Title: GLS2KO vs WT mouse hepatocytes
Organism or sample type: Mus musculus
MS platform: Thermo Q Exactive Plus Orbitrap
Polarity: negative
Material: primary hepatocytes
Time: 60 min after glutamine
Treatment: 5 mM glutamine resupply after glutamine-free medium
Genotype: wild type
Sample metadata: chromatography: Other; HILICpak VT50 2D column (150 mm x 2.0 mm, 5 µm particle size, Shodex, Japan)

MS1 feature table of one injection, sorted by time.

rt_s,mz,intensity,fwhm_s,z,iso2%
1051,146.0636,5.5e4,17,-,-
1051,82.9544,5.4e4,27,-,-
1051,375.0201,5.4e4,3,-,-
1051,173.0208,5.2e4,10,-,-
1051,187.1094,3.9e4,8,-,-
1051,160.9119,3.8e4,10,-,-
1051,126.2137,1.6e5,23,-,-
1051,236.0158,1.6e5,3,-,-
1051,204.0050,1.4e5,4,-,-
1051,158.0147,1.1e5,3,-,-
1051,146.1042,1.1e5,18,-,-
1051,102.9506,7.8e4,30,-,-
1051,126.0312,6.0e4,86,-,-
1052,145.0147,2.5e5,20,-,-
1052,356.8980,2.0e5,39,-,-
1052,116.0357,8.4e4,64,-,-
1052,172.9110,7.3e4,6,-,-
1052,127.2559,4.9e4,7,-,-
1052,102.0200,4.8e4,10,-,-
1052,355.9391,4.3e4,22,-,-
1052,318.0192,3.7e4,4,-,-
1053,110.9856,1.6e5,21,-,-
1053,72.9933,1.5e5,43,-,-
1053,126.9269,9.9e4,8,-,-
1053,298.8080,7.2e4,13,-,-
1053,227.9170,3.8e4,3,-,-
1054,78.9593,6.2e4,19,-,-
1055,126.8864,1.5e5,7,-,-
1055,360.0496,4.6e4,7,-,-
1056,126.8756,4.9e4,4,-,-
1057,126.8856,1.0e5,8,-,-
1058,145.8671,1.1e5,8,-,-
1058,98.8494,5.2e4,8,-,-
1058,299.9515,4.9e4,19,-,-
1059,126.8593,1.0e5,8,-,-
1059,146.1044,5.1e4,9,-,-
1060,146.2276,1.7e5,9,-,-
1060,127.2551,8.3e4,18,-,-
1060,99.0504,7.4e4,9,-,-
1061,341.9235,2.2e5,22,1,-
1061,99.0498,1.8e5,5,-,-
1061,119.0354,1.2e5,68,-,-
1061,101.0499,5.9e4,8,-,-
1061,254.8180,5.5e4,20,-,-
1061,88.0043,4.2e4,5,-,-
1061,697.1210,4.1e4,10,-,-
1061,372.6667,3.8e4,8,-,-
1061,128.1835,3.8e4,6,-,-
1061,371.2010,3.7e4,8,-,-
1062,98.1241,5.0e4,13,-,-
1062,75.0753,4.0e4,13,-,-
1063,486.9587,7.3e4,19,-,-
1064,117.0197,1.9e5,28,-,-
1064,464.9771,5.7e4,20,-,-
1065,89.0054,4.9e4,86,-,-
1067,508.9407,3.8e4,14,-,-
1070,126.7603,2.0e5,10,-,-
1071,83.0253,1.6e5,24,-,-
1072,317.9232,1.1e5,23,1,-
1072,72.9933,8.8e4,8,-,-
1072,101.0054,3.7e4,20,-,-
1073,304.0036,7.8e4,15,-,-
1075,126.8857,7.9e4,3,-,-
1076,126.9250,1.1e5,7,-,-
1076,128.9598,8.8e4,51,-,-
1077,126.8854,1.3e5,5,-,-
1077,126.8584,6.8e4,5,-,-
1077,245.1149,4.8e4,27,-,-
1078,126.9255,1.1e5,5,-,-
1080,126.8856,9.8e4,6,-,-
1082,301.0663,1.7e5,20,1,-
1082,76.0123,9.6e4,97,-,-
1082,126.9257,7.5e4,4,-,-
1082,126.8584,7.1e4,5,-,-
1082,472.9431,3.7e4,18,-,-
1083,72.9933,1.0e5,13,-,-
1083,89.0247,9.5e4,97,-,-
1083,117.0005,6.3e4,65,-,-
1083,127.2546,4.0e4,8,-,-
1084,126.9520,6.5e4,14,-,-
1084,127.0528,4.0e4,11,-,-
1085,323.0485,1.1e5,20,-,-
1085,115.0040,9.0e4,8,-,-
1085,345.0305,6.6e4,19,-,-
1085,126.8848,6.5e4,9,-,-
1086,126.8592,6.0e4,6,-,-
1089,83.0253,1.6e5,12,1,-
1089,72.9933,9.8e4,5,-,-
1089,98.8486,4.5e4,5,-,-
1089,74.9425,3.7e4,5,-,-
1090,126.7600,1.2e5,7,-,-
1090,99.0498,6.3e4,5,-,-
1090,132.1853,6.0e4,6,-,-
1090,69.0096,4.7e4,21,-,-
1090,131.8753,4.3e4,10,-,-
1094,126.9519,6.0e4,19,-,-
1098,288.0539,5.3e4,27,-,-
1099,126.9258,6.1e4,3,-,-
1099,464.0526,3.7e4,20,-,-
1100,126.2136,5.3e4,25,-,-
